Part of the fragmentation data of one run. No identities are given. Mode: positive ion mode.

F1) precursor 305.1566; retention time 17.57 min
> 70 %: 305.1565 | ≤ 10 %: 69.0324, 225.1602, 189.8801, 146.9093, 90.9755, 275.1593, 119.8691, 261.1039, 188.1952, 225.1816, 282.9230

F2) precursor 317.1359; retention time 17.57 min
> 70 %: 80.9474, 80.0451, 256.2624 | 30–70 %: 275.1908, 165.0511, 115.0833, 301.1406, 218.1199 | 10–30 %: 80.0647, 278.8656, 175.9071, 202.9648 | ≤ 10 %: 143.1528, 266.2535, 80.9772, 204.2445, 258.9747, 165.0982, 160.0094, 80.0823, 293.7490

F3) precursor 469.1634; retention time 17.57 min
> 70 %: 197.9701, 68.9939 | 30–70 %: 425.2080, 309.8264, 439.1855, 365.2691 | 10–30 %: 355.1490, 409.2485, 82.9430, 288.9337, 371.1917, 111.0060, 332.8839, 267.2088, 240.2277 | ≤ 10 %: 309.9131, 269.9268, 250.8431, 239.7768, 409.2875, 198.0312, 309.8884

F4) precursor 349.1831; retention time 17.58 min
> 70 %: 349.1835 | 30–70 %: 123.0406, 171.1390, 137.0929 | 10–30 %: 301.0970, 121.1021, 220.9333, 203.1051, 220.1669, 273.1103, 317.1489, 140.9863 | ≤ 10 %: 262.8301, 259.8779, 319.1905, 105.1404, 261.1742, 254.1886, 62.9919, 203.1360, 301.1712, 137.1519

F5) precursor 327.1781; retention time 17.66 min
> 70 %: 327.1767 | 10–30 %: 140.1402, 140.9011, 60.0816, 81.0306 | ≤ 10 %: 259.9454, 312.3241, 202.8612, 254.1452, 292.2180, 282.2397, 227.1698, 98.9833, 202.8256, 167.0336, 213.0061, 167.1695, 291.0107, 140.1791, 147.9715, 254.1856, 273.8211, 186.8328, 310.7832, 194.1886

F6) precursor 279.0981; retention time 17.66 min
> 70 %: 161.0950, 225.1129 | 30–70 %: 165.0888, 169.0470, 69.0697, 84.0792, 119.0468, 167.1027 | 10–30 %: 254.1720, 223.1801, 178.0827, 80.9459, 250.1833 | ≤ 10 %: 120.0617, 161.1422, 93.0794, 169.1038

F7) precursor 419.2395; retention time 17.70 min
> 70 %: 419.2383 | 10–30 %: 90.9764 | ≤ 10 %: 148.9354, 315.7966, 148.9227, 107.9674, 209.0428, 251.1228, 80.9467, 286.9008, 85.0649, 389.2602, 389.2245, 107.0837, 335.1773, 238.8855, 401.2227, 159.8036, 267.1137, 387.8412, 221.0498

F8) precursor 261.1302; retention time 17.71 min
> 70 %: 261.1288 | 10–30 %: 80.0492 | ≤ 10 %: 141.0680, 159.0241, 80.0937, 233.8445, 255.2593, 159.0469, 242.8425, 86.9845

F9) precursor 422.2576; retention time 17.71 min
> 70 %: 422.2565 | 30–70 %: 90.9774 | 10–30 %: 137.0578, 93.0711, 394.2187, 249.1426, 240.2298, 207.0962, 133.0817, 258.1248 | ≤ 10 %: 220.9325, 337.2324, 301.1656, 392.2425, 280.1061, 350.1320, 348.2545, 267.1569, 353.1971, 394.7372, 294.2398, 393.2250, 309.0865, 360.2316, 363.1641, 378.2030, 321.2664, 355.1405

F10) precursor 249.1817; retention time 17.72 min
> 70 %: 98.9849 | 30–70 %: 249.1820 | 10–30 %: 135.0447, 134.0324, 181.0499, 129.9149 | ≤ 10 %: 209.0765

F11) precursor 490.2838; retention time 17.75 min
> 70 %: 490.2828 | 10–30 %: 95.0878, 220.9312, 288.9218 | ≤ 10 %: 447.2593, 423.0337, 119.0849, 461.3144, 323.2545, 286.8339, 294.1713, 127.0738, 226.9491, 324.1452, 294.2381, 355.1542, 193.1163, 178.9392, 473.2800, 424.1252, 433.2505, 295.9498, 356.9729, 459.2717, 460.2334, 196.8860, 432.9582, 306.1263

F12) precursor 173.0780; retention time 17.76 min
> 70 %: 146.0830 | 30–70 %: 118.0632, 133.0727, 90.9747, 132.9295 | ≤ 10 %: 146.1156

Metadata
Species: Homo sapiens
Acquired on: 6540 Q-TOF LC/MS
Preparation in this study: Intracellular metabolites extracted with cold acetonitrile/water and methanol:ACN:water; HSS T3 C18 reversed-phase UPLC, Agilent 6540 Q-TOF, positive mode, data-dependent MS/MS.
Time: 16 h
Treatment: IL-12/IL-18 plus anti-CD3/CD28
Material: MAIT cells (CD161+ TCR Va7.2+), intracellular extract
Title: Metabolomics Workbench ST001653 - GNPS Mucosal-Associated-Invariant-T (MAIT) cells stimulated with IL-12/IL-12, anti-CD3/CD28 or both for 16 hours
